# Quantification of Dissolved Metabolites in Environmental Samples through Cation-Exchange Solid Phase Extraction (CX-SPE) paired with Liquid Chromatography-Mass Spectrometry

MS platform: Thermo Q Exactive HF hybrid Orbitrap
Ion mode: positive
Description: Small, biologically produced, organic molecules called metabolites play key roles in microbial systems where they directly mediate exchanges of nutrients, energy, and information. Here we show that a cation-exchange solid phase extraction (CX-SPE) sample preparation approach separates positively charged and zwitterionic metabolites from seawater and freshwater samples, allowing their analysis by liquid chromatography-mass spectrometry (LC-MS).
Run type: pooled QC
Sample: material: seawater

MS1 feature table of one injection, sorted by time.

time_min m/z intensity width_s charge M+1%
15.18 198.124 1.8e4 130 - -
15.20 262.872 2.0e4 61 - -
15.25 220.887 4.3e4 28 - -
15.25 250.051 4.0e4 389 - -
15.27 270.885 1.0e5 75 - -
15.32 360.868 2.4e4 76 - -
15.34 244.906 1.9e4 103 - -
15.35 222.879 3.2e4 61 - -
15.37 442.859 2.3e4 105 - -
15.37 376.849 2.2e4 44 - -
15.37 286.859 2.1e4 57 - -
15.43 420.877 2.0e4 100 - -
15.45 405.199 3.8e4 116 - -
15.47 166.975 3.5e4 384 - -
15.60 193.095 2.4e4 270 - -
15.63 105.045 5.2e4 8 - -
15.68 105.045 4.9e4 7 - -
15.70 245.079 2.1e4 157 - -
15.73 112.062 4.0e4 20 - -
15.76 294.952 4.4e4 387 - -
15.81 292.036 2.0e4 48 - -
16.03 256.059 2.8e4 129 - -
16.11 212.033 5.9e4 384 - -
16.13 105.045 4.9e4 13 - -
16.23 105.045 5.2e4 10 - -
16.23 252.025 2.6e4 94 - -
16.24 162.907 2.3e4 22 - -
16.28 224.882 1.8e4 20 - -
16.38 184.889 4.3e4 23 - -
16.39 97.051 1.8e4 13 - -
16.43 105.045 5.0e4 15 - -
16.53 178.986 3.5e4 75 - -
16.61 193.002 4.6e4 74 - -
16.61 186.953 1.9e4 58 - -
16.63 105.045 4.2e4 4 - -
16.64 126.970 3.3e4 108 - -
16.64 208.934 2.9e4 58 - -
16.69 164.971 1.7e4 76 - -
16.71 163.108 1.7e4 39 - -
16.72 401.887 1.9e4 157 - -
16.74 278.903 3.1e4 381 - -
16.74 214.984 2.3e4 57 - -
16.76 133.097 1.1e5 38 - -
16.76 116.071 8.6e4 53 - -
16.86 207.018 3.8e4 83 - -
16.87 422.869 4.0e4 358 - -
16.87 84.081 1.7e4 28 - -
16.91 399.891 2.3e4 226 - -
16.92 190.163 4.1e4 19 - -
16.94 400.888 7.2e4 247 - -
16.96 322.910 4.9e4 205 1 19
16.97 391.961 2.0e4 165 - -
17.02 74.080 2.2e4 30 - -
17.02 145.097 2.0e4 64 - -
17.02 116.082 1.9e4 6 - -
17.04 99.092 4.5e4 6 - -
17.04 102.067 4.0e4 6 - -
17.04 130.098 3.0e4 6 - -
17.06 156.991 1.5e5 6 - -
17.06 113.108 1.3e5 5 - -
17.06 115.964 8.6e4 5 - -
17.06 139.988 7.8e4 62 - -
17.06 158.986 6.3e4 7 - -
17.06 141.983 3.2e4 8 - -
17.06 142.098 1.7e4 116 - -
17.11 105.045 5.0e4 28 - -
17.14 61.049 1.5e5 267 - -
17.19 266.915 3.2e4 190 - -
17.19 254.980 1.7e4 103 - -
17.22 105.045 4.4e4 15 - -
17.27 304.900 3.2e4 193 - -
17.37 61.068 3.7e4 619 - -
17.47 105.045 4.0e4 11 - -
17.50 344.892 2.7e4 271 - -
17.52 244.933 3.8e4 182 - -
17.54 112.062 6.8e4 13 - -
17.54 96.056 6.0e4 19 - -
17.54 212.074 4.2e4 24 - -
17.54 120.056 4.0e4 9 - -
17.54 396.917 3.6e4 223 - -
17.54 108.045 1.6e4 38 - -
17.55 126.078 2.2e4 153 - -
17.57 404.859 2.1e4 183 - -
17.70 285.229 2.0e4 320 - -
18.02 366.874 1.7e4 171 - -
18.07 269.125 2.1e4 41 - -
18.13 382.877 3.2e4 216 - -
18.38 202.180 2.3e4 544 - -
18.47 212.075 3.5e4 18 - -
18.65 197.017 5.0e4 346 - -
18.65 219.983 1.8e4 226 - -
18.67 158.986 2.3e4 15 - -
18.83 112.062 4.7e4 20 - -
18.83 70.041 2.3e4 15 - -
18.83 97.051 2.0e4 18 - -
18.90 147.113 3.3e4 31 - -
18.93 164.128 2.0e4 35 - -
18.95 84.081 2.0e4 42 - -
18.96 198.149 1.7e4 126 - -
19.21 378.902 2.0e4 295 - -
19.21 256.984 1.8e4 292 - -
19.28 221.017 4.2e4 352 - -
19.44 113.108 1.5e5 4 - -
19.44 115.964 1.0e5 4 - -
19.44 139.988 7.7e4 6 - -
19.44 104.107 7.0e4 4 - -
19.44 99.092 6.9e4 5 - -
19.44 130.098 4.5e4 20 - -
19.44 141.983 2.8e4 10 - -
19.44 140.118 2.5e4 17 - -
19.44 144.113 2.3e4 9 - -
19.44 168.113 2.1e4 43 - -
19.44 74.080 2.0e4 24 - -
19.44 145.097 1.9e4 37 - -
19.49 102.013 4.0e4 265 - -
19.54 82.946 2.1e4 303 - -
19.84 112.062 5.8e4 17 - -
19.86 70.041 1.6e4 12 - -
20.12 179.990 2.0e4 338 - -
20.12 86.097 1.6e4 129 - -
20.16 296.053 3.4e4 382 - -
20.39 438.842 3.2e4 193 - -
20.54 351.938 2.6e4 216 - -
20.54 262.872 1.7e4 106 - -
20.56 452.881 3.7e4 200 - -
20.56 346.844 2.1e4 46 - -
20.56 174.001 2.1e4 175 - -
20.59 380.900 2.5e4 77 - -
20.62 123.041 3.8e4 348 - -
20.62 476.842 2.1e4 115 - -
20.67 198.001 7.3e4 352 - -
20.67 233.968 1.6e4 178 - -
20.69 203.956 3.6e4 97 - -
20.72 226.905 3.3e4 168 - -
20.76 120.024 8.4e4 239 - -
20.76 446.846 2.2e4 95 - -
20.76 274.944 2.0e4 195 - -
20.76 212.212 1.9e4 97 - -
20.84 87.092 1.0e5 5 - -
20.84 240.918 2.7e4 191 - -
20.87 244.906 2.2e4 104 - -
20.90 296.926 3.3e4 208 - -
20.90 130.958 2.1e4 238 - -
20.90 218.949 2.0e4 86 - -
20.92 418.893 2.7e4 216 - -
20.95 362.023 2.7e4 199 - -
20.99 239.923 1.9e4 146 - -
21.05 186.912 4.1e4 198 - -
21.07 140.959 3.2e4 387 - -
21.14 96.958 5.3e4 178 - -
21.14 250.892 4.6e4 190 - -
21.14 300.885 3.2e4 107 - -
21.14 218.936 2.7e4 243 - -
21.14 164.067 2.4e4 298 - -
21.14 304.860 2.2e4 97 - -
21.14 97.051 2.0e4 15 - -
21.14 402.016 1.7e4 166 - -
21.15 115.123 3.3e4 103 - -
21.17 157.029 3.5e4 180 - -
21.17 290.884 2.9e4 104 - -
21.17 178.986 2.9e4 97 - -
21.17 142.948 2.2e4 204 - -
21.19 164.971 1.8e4 88 - -
21.23 424.864 2.3e4 66 - -
21.25 340.882 7.1e4 111 - -
21.25 376.849 3.2e4 97 - -
21.25 102.034 2.2e4 137 - -
21.25 362.898 1.7e4 109 - -
21.27 230.916 3.2e4 106 - -
21.27 208.934 2.7e4 43 - -
21.30 179.060 2.5e4 67 - -
21.30 374.858 2.4e4 66 - -
21.32 119.040 8.8e4 303 - -
21.32 136.950 3.2e4 130 - -
21.32 202.933 2.8e4 112 - -
21.32 144.043 1.8e4 239 - -
21.34 296.918 4.4e4 207 - -
21.34 208.939 2.1e4 106 - -
21.35 286.859 2.3e4 108 - -
21.35 332.869 2.1e4 102 - -
21.38 139.123 7.3e4 109 - -
21.38 380.875 3.5e4 106 - -
21.38 464.883 1.9e4 66 - -
21.40 268.893 6.0e4 103 - -
21.40 318.900 5.1e4 108 - -
21.40 116.002 3.7e4 201 - -
21.40 526.884 2.0e4 105 - -
21.40 140.021 1.8e4 97 - -
21.42 375.937 3.3e4 236 - -
21.42 297.960 3.3e4 281 - -
21.42 238.889 2.2e4 105 - -
21.43 161.050 1.1e5 277 - -
21.43 180.044 1.0e5 296 - -
21.43 146.926 2.0e4 97 - -
21.45 78.956 4.0e4 382 - -
21.45 164.930 3.2e4 219 - -
21.45 121.966 2.3e4 161 - -
21.45 294.874 1.6e4 73 - -
21.47 374.904 6.3e4 216 - -
21.48 202.922 1.2e5 172 - -
